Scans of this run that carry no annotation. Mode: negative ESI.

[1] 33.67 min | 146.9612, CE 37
peak_mz = [59.2018, 74.7150, 92.3472, 93.5196]
y = [917, 985, 1000, 936]

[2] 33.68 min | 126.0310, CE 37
peak_mz = [55.7454, 57.4099, 71.7052, 74.7136, 75.1362]
y = [880, 914, 827, 958, 1000]

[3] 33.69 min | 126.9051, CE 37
peak_mz = [126.9051]
y = [1000]

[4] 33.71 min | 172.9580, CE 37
peak_mz = [75.0089, 154.9475, 172.9587]
y = [1000, 399, 85]

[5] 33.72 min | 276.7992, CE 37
peak_mz = [126.9051, 276.7995]
y = [1000, 899]

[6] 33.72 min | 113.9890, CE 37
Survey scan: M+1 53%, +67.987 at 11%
peak_mz = [57.6603, 57.8110, 93.8179, 99.9479, 112.3938]
y = [949, 1000, 926, 990, 970]

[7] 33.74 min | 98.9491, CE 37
peak_mz = [71.6875, 82.9543, 85.9075, 98.9491]
y = [38, 42, 10, 1000]

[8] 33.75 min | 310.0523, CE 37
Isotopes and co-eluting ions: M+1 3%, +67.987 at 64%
peak_mz = [77.0084, 102.0562, 130.0880, 170.0436, 174.0773]
y = [252, 1000, 270, 919, 312]

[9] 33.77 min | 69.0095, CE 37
peak_mz = [64.2027, 69.0097]
y = [243, 1000]

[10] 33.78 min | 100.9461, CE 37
peak_mz = [58.6567, 100.9461]
y = [19, 1000]

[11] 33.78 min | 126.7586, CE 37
peak_mz = [126.9050, 127.0491]
y = [1000, 8]

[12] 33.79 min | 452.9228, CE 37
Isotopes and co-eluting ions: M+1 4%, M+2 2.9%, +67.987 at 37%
peak_mz = [65.0382, 77.0224, 106.1305, 112.9855, 157.1042, 332.1777]
y = [84, 93, 101, 1000, 87, 94]

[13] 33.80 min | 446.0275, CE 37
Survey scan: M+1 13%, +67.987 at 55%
peak_mz = [77.2314, 104.8391, 105.6609, 112.9854, 127.8428, 181.2433, 190.3427, 384.2752]
y = [252, 254, 234, 1000, 282, 307, 252, 287]

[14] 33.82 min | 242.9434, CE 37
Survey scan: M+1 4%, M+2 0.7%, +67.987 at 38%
peak_mz = [52.9986, 118.9663, 146.9614, 174.9565]
y = [41, 255, 550, 1000]

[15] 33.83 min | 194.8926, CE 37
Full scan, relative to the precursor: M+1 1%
peak_mz = [126.9051, 194.8930]
y = [1000, 28]

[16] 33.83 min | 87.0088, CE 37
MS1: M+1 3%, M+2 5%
peak_mz = [52.7650, 62.7283, 66.7617, 81.6679]
y = [917, 1000, 802, 842]

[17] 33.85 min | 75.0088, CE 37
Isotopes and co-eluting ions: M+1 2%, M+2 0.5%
peak_mz = [72.9931, 75.0088]
y = [71, 1000]

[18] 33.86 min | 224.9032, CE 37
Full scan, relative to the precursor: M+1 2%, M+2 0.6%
peak_mz = [126.9052, 224.9037]
y = [1000, 33]

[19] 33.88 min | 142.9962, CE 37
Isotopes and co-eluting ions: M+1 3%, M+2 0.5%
peak_mz = [53.0225, 62.0277, 75.0088, 117.9293, 118.1426]
y = [31, 35, 1000, 43, 32]

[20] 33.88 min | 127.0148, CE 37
peak_mz = [126.9050]
y = [1000]

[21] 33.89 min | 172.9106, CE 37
peak_mz = [75.0088, 154.9477]
y = [1000, 390]

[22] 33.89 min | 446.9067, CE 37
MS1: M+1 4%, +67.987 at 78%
peak_mz = [101.1084, 146.9614, 174.9561, 242.9433]
y = [76, 200, 1000, 353]

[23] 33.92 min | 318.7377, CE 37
peak_mz = [74.0011, 126.9049, 188.0229, 318.7377]
y = [24, 286, 27, 1000]

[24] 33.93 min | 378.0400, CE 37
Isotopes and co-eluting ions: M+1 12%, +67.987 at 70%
peak_mz = [68.9917, 102.0559, 112.9860, 170.0450, 174.0771, 228.2641, 278.0888, 324.8349]
y = [341, 565, 1000, 377, 382, 422, 393, 460]

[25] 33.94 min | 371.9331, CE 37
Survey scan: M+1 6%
peak_mz = [59.3938, 72.3767, 83.7451, 90.5192, 91.4946, 107.5114, 126.9049, 142.8774, 172.9367, 185.5547]
y = [47, 85, 42, 48, 40, 42, 1000, 43, 39, 43]

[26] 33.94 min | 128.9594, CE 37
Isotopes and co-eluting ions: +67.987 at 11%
peak_mz = [95.0693, 102.9881, 119.8718, 127.0453, 127.1271]
y = [870, 874, 758, 947, 1000]

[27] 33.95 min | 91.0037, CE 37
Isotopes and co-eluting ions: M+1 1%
peak_mz = [50.0307, 53.1903, 72.4091]
y = [428, 400, 1000]

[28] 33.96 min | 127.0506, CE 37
peak_mz = [126.9052, 127.0494]
y = [1000, 6]

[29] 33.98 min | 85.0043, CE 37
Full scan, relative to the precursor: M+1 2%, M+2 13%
peak_mz = [68.4862, 72.9861, 85.0043]
y = [69, 86, 1000]

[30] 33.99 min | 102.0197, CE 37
peak_mz = [55.1171, 64.9760, 68.7132, 69.6896, 72.2845]
y = [460, 478, 393, 435, 1000]

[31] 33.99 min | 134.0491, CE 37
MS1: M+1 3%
peak_mz = [68.9021, 92.0253, 107.0364, 134.0472]
y = [35, 101, 420, 1000]

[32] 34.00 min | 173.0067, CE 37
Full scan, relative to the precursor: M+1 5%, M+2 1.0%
peak_mz = [75.0088, 76.9703, 154.9474]
y = [1000, 24, 430]

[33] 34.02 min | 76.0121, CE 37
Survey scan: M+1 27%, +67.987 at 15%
peak_mz = [76.0120]
y = [1000]

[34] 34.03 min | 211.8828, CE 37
peak_mz = [50.1669, 57.4478, 57.8593, 63.0897, 91.6519, 118.4561, 126.2090, 126.9051, 149.2509]
y = [61, 59, 62, 57, 77, 64, 64, 1000, 71]

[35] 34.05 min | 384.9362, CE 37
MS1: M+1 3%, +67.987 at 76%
peak_mz = [53.7028, 106.1959, 112.9859, 113.7079, 123.6129, 125.5765, 218.4365]
y = [107, 145, 1000, 112, 119, 124, 119]

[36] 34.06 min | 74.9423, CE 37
peak_mz = [72.9931]
y = [1000]

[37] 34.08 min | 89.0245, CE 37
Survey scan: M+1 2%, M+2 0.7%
peak_mz = [50.7958, 53.9646, 72.3733, 72.5061, 89.0244]
y = [93, 103, 114, 215, 1000]

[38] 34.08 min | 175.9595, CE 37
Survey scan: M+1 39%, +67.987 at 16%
peak_mz = [64.5193, 72.5199, 136.1509, 138.7548, 146.9618, 147.9649]
y = [220, 241, 232, 236, 379, 1000]

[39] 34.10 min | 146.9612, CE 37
peak_mz = [54.4082, 63.5240]
y = [1000, 852]

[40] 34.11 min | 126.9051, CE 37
peak_mz = [126.9051]
y = [1000]

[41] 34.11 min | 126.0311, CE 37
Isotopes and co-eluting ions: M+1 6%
peak_mz = [73.0981, 86.6254, 126.0308]
y = [897, 867, 1000]

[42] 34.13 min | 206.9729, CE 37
peak_mz = [75.0033, 77.9716, 96.8764, 118.9931, 142.9681, 162.9827, 168.7938]
y = [191, 120, 124, 687, 114, 1000, 112]

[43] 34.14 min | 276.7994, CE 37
peak_mz = [126.9052, 276.7996]
y = [971, 1000]

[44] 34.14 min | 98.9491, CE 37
peak_mz = [56.0133, 82.9541, 96.9362, 98.9490]
y = [7, 38, 6, 1000]

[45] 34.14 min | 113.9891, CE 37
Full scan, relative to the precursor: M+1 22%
peak_mz = [68.8180]
y = [1000]

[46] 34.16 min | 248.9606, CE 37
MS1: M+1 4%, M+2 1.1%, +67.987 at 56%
peak_mz = [57.3743, 67.1161, 70.2388, 73.6673, 84.1323, 85.3745, 98.9492, 112.9858, 121.2515, 133.8748, 217.5386]
y = [68, 65, 69, 121, 73, 70, 137, 1000, 62, 68, 69]

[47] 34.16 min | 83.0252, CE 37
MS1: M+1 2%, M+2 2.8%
peak_mz = [50.3570, 53.3586, 54.9186, 76.3047, 80.6704, 83.0253]
y = [115, 129, 101, 129, 128, 1000]

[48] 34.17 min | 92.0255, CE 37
peak_mz = [50.8223, 61.2762, 65.0145, 68.0593, 75.2864, 88.4920, 90.3303, 92.0255]
y = [182, 168, 1000, 210, 188, 178, 173, 852]

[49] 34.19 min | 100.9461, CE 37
peak_mz = [73.1060, 84.9516, 90.9984, 100.9463]
y = [31, 33, 25, 1000]

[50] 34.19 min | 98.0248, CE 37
peak_mz = [52.9563, 72.1083, 81.7326, 89.6584]
y = [640, 1000, 538, 550]

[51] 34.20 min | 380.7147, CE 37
peak_mz = [126.9051, 380.7149]
y = [1000, 129]

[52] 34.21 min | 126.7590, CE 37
peak_mz = [126.9051, 127.0496]
y = [1000, 7]

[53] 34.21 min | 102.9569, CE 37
peak_mz = [50.2701, 55.1238, 57.9620, 72.8834, 80.3363, 84.4091]
y = [791, 810, 845, 965, 1000, 788]

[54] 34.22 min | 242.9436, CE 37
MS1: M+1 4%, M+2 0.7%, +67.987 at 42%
peak_mz = [74.8822, 107.0425, 118.9665, 146.9612, 174.9564]
y = [42, 42, 234, 487, 1000]

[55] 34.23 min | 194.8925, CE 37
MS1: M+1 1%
peak_mz = [126.9051, 194.8930]
y = [1000, 31]

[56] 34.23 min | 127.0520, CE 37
peak_mz = [126.9052]
y = [1000]

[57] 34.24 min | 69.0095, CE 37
peak_mz = [52.4363, 60.6235, 69.0096]
y = [231, 237, 1000]

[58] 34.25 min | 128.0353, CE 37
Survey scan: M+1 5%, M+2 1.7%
peak_mz = [73.5507, 85.9277, 86.2436, 128.0354]
y = [85, 86, 90, 1000]

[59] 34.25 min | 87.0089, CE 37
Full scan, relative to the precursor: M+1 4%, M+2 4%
peak_mz = [51.1843, 51.8507, 60.8359, 63.5503, 72.8779, 80.2641, 82.6953, 85.3689]
y = [553, 519, 436, 565, 1000, 505, 505, 566]

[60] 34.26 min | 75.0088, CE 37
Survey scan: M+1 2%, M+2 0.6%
peak_mz = [72.9932, 75.0088]
y = [67, 1000]

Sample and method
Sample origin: Mus musculus
Acquired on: Thermo Q Exactive Plus Orbitrap
Sample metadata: material: primary hepatocytes; genotype: wild type; time: 60 min after glutamine; treatment: 5 mM glutamine resupply after glutamine-free medium; chromatography: Other; HILICpak VT50 2D column (150 mm x 2.0 mm, 5 µm particle size, Shodex, Japan)
Title: GLS2KO vs WT mouse hepatocytes
Repository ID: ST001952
